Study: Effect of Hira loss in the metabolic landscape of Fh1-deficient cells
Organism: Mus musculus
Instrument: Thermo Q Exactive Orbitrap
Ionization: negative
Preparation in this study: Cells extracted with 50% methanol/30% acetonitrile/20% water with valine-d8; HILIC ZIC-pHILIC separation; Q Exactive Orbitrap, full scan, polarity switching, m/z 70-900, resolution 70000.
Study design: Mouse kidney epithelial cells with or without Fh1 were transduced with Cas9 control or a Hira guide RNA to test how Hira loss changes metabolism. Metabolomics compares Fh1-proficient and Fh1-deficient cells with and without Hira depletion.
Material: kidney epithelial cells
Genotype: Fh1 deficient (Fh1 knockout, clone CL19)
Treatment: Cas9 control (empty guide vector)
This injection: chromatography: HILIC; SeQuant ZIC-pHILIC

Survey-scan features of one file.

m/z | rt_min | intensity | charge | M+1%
157.124 | 2.37 | 2.4e6 | - | -
101.061 | 2.39 | 2.4e6 | - | -
255.234 | 2.43 | 1.5e6 | 1 | 19
93.035 | 2.45 | 1.3e6 | - | -
75.009 | 2.47 | 1.8e7 | - | -
129.056 | 2.47 | 1.6e6 | 1 | 6
213.056 | 2.51 | 2.8e6 | 1 | 15
101.061 | 2.51 | 2.6e6 | - | -
143.108 | 2.51 | 2.3e6 | - | -
129.092 | 2.51 | 1.2e6 | 1 | 9
293.177 | 2.53 | 1.1e6 | - | -
166.055 | 2.55 | 1.1e7 | - | -
238.109 | 2.55 | 2.8e6 | 1 | 12
239.141 | 2.55 | 1.7e6 | 1 | 13
154.088 | 2.55 | 1.4e6 | 1 | 9
763.563 | 2.55 | 1.1e6 | 1 | 51
381.204 | 2.55 | 1.1e6 | 1 | 21
237.125 | 2.57 | 1.0e7 | 1 | 13
333.078 | 2.57 | 2.8e6 | - | -
241.072 | 2.57 | 2.1e6 | - | -
556.327 | 2.57 | 1.3e6 | - | -
225.077 | 2.57 | 1.1e6 | - | -
183.083 | 2.59 | 7.8e8 | 1 | 10
182.077 | 2.59 | 2.9e7 | - | -
353.050 | 2.59 | 2.5e7 | 1 | 20
157.051 | 2.59 | 3.0e6 | - | -
178.051 | 2.59 | 3.0e6 | - | -
121.030 | 2.59 | 2.7e6 | 1 | 4
199.061 | 2.59 | 2.7e6 | - | -
171.067 | 2.59 | 2.3e6 | - | -
115.040 | 2.59 | 1.9e6 | - | -
155.035 | 2.59 | 1.7e6 | - | -
236.093 | 2.59 | 1.3e6 | - | -
599.322 | 2.59 | 1.1e6 | - | -
213.078 | 2.59 | 1.1e6 | - | -
226.109 | 2.59 | 1.1e6 | - | -
211.062 | 2.59 | 1.1e6 | - | -
143.035 | 2.61 | 2.0e6 | - | -
87.045 | 2.61 | 1.5e6 | - | -
248.974 | 2.63 | 1.5e6 | - | -
168.067 | 2.67 | 4.4e6 | 1 | 8
87.009 | 2.78 | 1.9e6 | - | -
87.009 | 2.86 | 5.2e6 | 1 | 3
218.104 | 2.88 | 2.6e7 | 1 | 10
437.215 | 2.88 | 2.6e6 | 1 | 21
101.061 | 2.88 | 2.3e6 | - | -
281.100 | 2.88 | 2.2e6 | 1 | 9
93.035 | 2.88 | 1.1e6 | - | -
89.024 | 2.94 | 5.6e6 | - | -
94.981 | 2.96 | 2.6e6 | - | -
139.007 | 3.02 | 1.4e6 | - | -
89.024 | 3.07 | 1.5e7 | - | -
190.072 | 3.09 | 4.5e6 | 1 | 8
166.018 | 3.13 | 4.1e6 | 1 | 5
139.007 | 3.13 | 1.4e6 | - | -
93.035 | 3.15 | 1.1e6 | - | -
89.025 | 3.21 | 1.9e7 | - | -
129.039 | 3.21 | 1.2e6 | - | -
160.062 | 3.25 | 1.0e6 | 1 | 7
93.035 | 3.27 | 1.0e6 | - | -
89.024 | 3.31 | 4.5e7 | 1 | 0
89.024 | 3.40 | 1.1e8 | 1 | 0
187.042 | 3.40 | 4.0e7 | 1 | 6
186.046 | 3.40 | 9.9e6 | 1 | 7
90.028 | 3.42 | 3.4e6 | 1 | 1
270.976 | 3.42 | 1.4e6 | - | -
288.987 | 3.42 | 1.2e6 | - | -
164.072 | 3.46 | 3.7e7 | 1 | 9
170.997 | 3.46 | 2.7e6 | 1 | 4
302.001 | 3.46 | 1.9e6 | - | -
139.007 | 3.48 | 2.3e6 | - | -
338.038 | 3.48 | 1.8e6 | 1 | 11
146.046 | 3.48 | 1.2e6 | - | -
87.045 | 3.50 | 1.1e6 | - | -
93.035 | 3.52 | 1.0e6 | - | -
101.061 | 3.56 | 2.4e6 | - | -
135.067 | 3.56 | 1.2e6 | 1 | 5
146.046 | 3.62 | 1.8e6 | 1 | 7
94.981 | 3.64 | 2.9e6 | - | -
146.966 | 3.83 | 1.9e6 | - | -
101.061 | 3.87 | 2.4e6 | - | -
131.091 | 3.87 | 1.8e6 | - | -
93.035 | 3.87 | 1.2e6 | - | -
130.087 | 3.97 | 4.3e7 | 1 | 6
339.124 | 3.98 | 1.2e6 | 1 | 15
217.083 | 4.00 | 8.7e6 | 1 | 9
128.036 | 4.02 | 1.9e8 | 1 | 5
101.061 | 4.02 | 2.3e6 | - | -
257.079 | 4.02 | 2.1e6 | 1 | 13
176.057 | 4.02 | 1.9e6 | 1 | 6
302.001 | 4.04 | 3.3e6 | - | -
146.046 | 4.04 | 1.5e6 | - | -
140.072 | 4.04 | 1.3e6 | 1 | 9
93.035 | 4.08 | 1.1e6 | - | -
87.045 | 4.10 | 1.1e6 | - | -
157.124 | 4.14 | 2.1e6 | - | -
115.004 | 4.20 | 1.2e6 | - | -
131.091 | 4.31 | 2.5e6 | 1 | 3
187.073 | 4.31 | 1.9e6 | 1 | 9
237.125 | 4.33 | 1.8e6 | 1 | 15
139.007 | 4.33 | 1.8e6 | - | -
238.109 | 4.35 | 1.5e6 | - | -
146.046 | 4.37 | 1.5e7 | 1 | 6
115.004 | 4.37 | 4.7e6 | 1 | 4
166.055 | 4.39 | 1.2e7 | - | -
93.035 | 4.39 | 1.2e6 | - | -
101.061 | 4.51 | 2.3e6 | - | -
124.992 | 4.53 | 1.2e6 | - | -
93.035 | 4.55 | 1.1e6 | - | -
139.007 | 4.56 | 2.8e6 | - | -
148.044 | 4.58 | 1.7e7 | 1 | 6
322.010 | 4.58 | 3.7e6 | - | -
170.997 | 4.58 | 3.0e6 | - | -
87.045 | 4.58 | 9.9e5 | - | -
129.092 | 4.66 | 1.0e6 | - | -
101.061 | 4.74 | 2.3e6 | - | -
157.124 | 4.74 | 2.1e6 | - | -
139.007 | 4.84 | 2.1e6 | - | -
203.083 | 4.90 | 6.6e6 | 1 | 13
101.061 | 4.94 | 2.3e6 | - | -
129.092 | 4.95 | 1.0e6 | - | -
93.035 | 4.97 | 1.1e6 | - | -
157.026 | 5.07 | 1.4e6 | 1 | 6
151.026 | 5.21 | 2.2e6 | 1 | 5
130.088 | 5.27 | 1.2e6 | - | -
101.061 | 5.40 | 2.4e6 | - | -
93.035 | 5.40 | 1.1e6 | - | -
94.981 | 5.42 | 3.1e6 | - | -
101.061 | 5.50 | 2.2e6 | - | -
87.045 | 5.50 | 1.1e6 | - | -
172.958 | 5.54 | 2.4e6 | - | -
139.007 | 5.58 | 2.2e6 | - | -
116.072 | 5.60 | 1.9e7 | 1 | 6
101.061 | 5.64 | 2.4e6 | - | -
124.122 | 5.66 | 1.0e7 | 1 | 5
139.007 | 5.85 | 2.2e6 | - | -
101.061 | 5.89 | 2.3e6 | - | -
151.061 | 5.91 | 2.8e6 | 1 | 5
143.108 | 5.91 | 1.9e6 | - | -
170.997 | 5.97 | 2.6e6 | - | -
78.919 | 6.03 | 1.1e6 | - | -
101.061 | 6.10 | 2.3e6 | - | -
114.056 | 6.10 | 2.2e6 | 1 | 7
93.035 | 6.22 | 1.1e6 | - | -
254.883 | 6.26 | 2.5e6 | - | -
252.885 | 6.26 | 2.4e6 | - | -
80.917 | 6.28 | 2.6e6 | - | -
78.919 | 6.28 | 2.4e6 | - | -
94.981 | 6.40 | 2.9e6 | - | -
135.030 | 6.40 | 1.3e6 | - | -
101.061 | 6.49 | 2.3e6 | - | -
93.035 | 6.49 | 1.1e6 | - | -
96.970 | 6.65 | 6.3e6 | - | -
169.834 | 6.65 | 1.0e6 | - | -
132.868 | 6.67 | 1.2e6 | - | -
98.967 | 6.69 | 2.6e6 | - | -
170.997 | 6.73 | 2.1e6 | - | -
89.024 | 6.73 | 1.5e6 | - | -
101.061 | 6.75 | 1.9e6 | - | -
96.970 | 6.81 | 1.1e7 | - | -
89.024 | 6.81 | 1.8e6 | - | -
132.868 | 6.81 | 1.3e6 | - | -
215.033 | 6.84 | 6.6e7 | - | -
367.106 | 6.84 | 5.5e6 | 1 | 13
98.967 | 6.84 | 4.6e6 | - | -
179.056 | 6.84 | 2.9e6 | 1 | 8
366.110 | 6.84 | 1.3e6 | - | -
361.008 | 6.86 | 2.6e6 | 1 | 13
139.007 | 6.86 | 2.1e6 | - | -
135.030 | 6.88 | 2.0e6 | - | -
217.030 | 6.90 | 2.3e7 | 1 | 6
216.036 | 6.90 | 4.4e6 | - | -
98.967 | 6.92 | 5.3e6 | - | -
319.007 | 6.98 | 2.3e6 | 1 | 15
135.030 | 6.98 | 2.2e6 | - | -
132.868 | 6.98 | 1.1e6 | - | -
282.034 | 6.98 | 1.1e6 | - | -
283.030 | 7.00 | 3.9e6 | 1 | 6
139.007 | 7.00 | 2.2e6 | - | -
417.181 | 7.00 | 1.5e6 | - | -
209.935 | 7.00 | 1.4e6 | - | -
180.067 | 7.04 | 9.7e6 | 1 | 10
208.935 | 7.06 | 1.5e7 | 1 | 0
286.913 | 7.06 | 3.5e6 | - | -
288.910 | 7.06 | 1.4e6 | - | -
92.928 | 7.07 | 1.1e6 | - | -
169.099 | 7.09 | 3.9e6 | 1 | 9
232.925 | 7.11 | 1.1e6 | - | -
172.958 | 7.11 | 1.0e6 | - | -
246.058 | 7.13 | 1.2e7 | - | -
248.055 | 7.13 | 4.8e6 | 1 | 7
312.909 | 7.13 | 1.9e6 | 1 | 25
94.981 | 7.15 | 1.4e6 | - | -
96.970 | 7.17 | 1.9e7 | - | -
92.928 | 7.19 | 1.4e6 | - | -
135.030 | 7.21 | 2.5e6 | 1 | 4
196.065 | 7.21 | 1.6e6 | - | -
330.920 | 7.21 | 1.5e6 | - | -
198.955 | 7.21 | 1.1e6 | - | -
247.061 | 7.21 | 9.8e5 | - | -
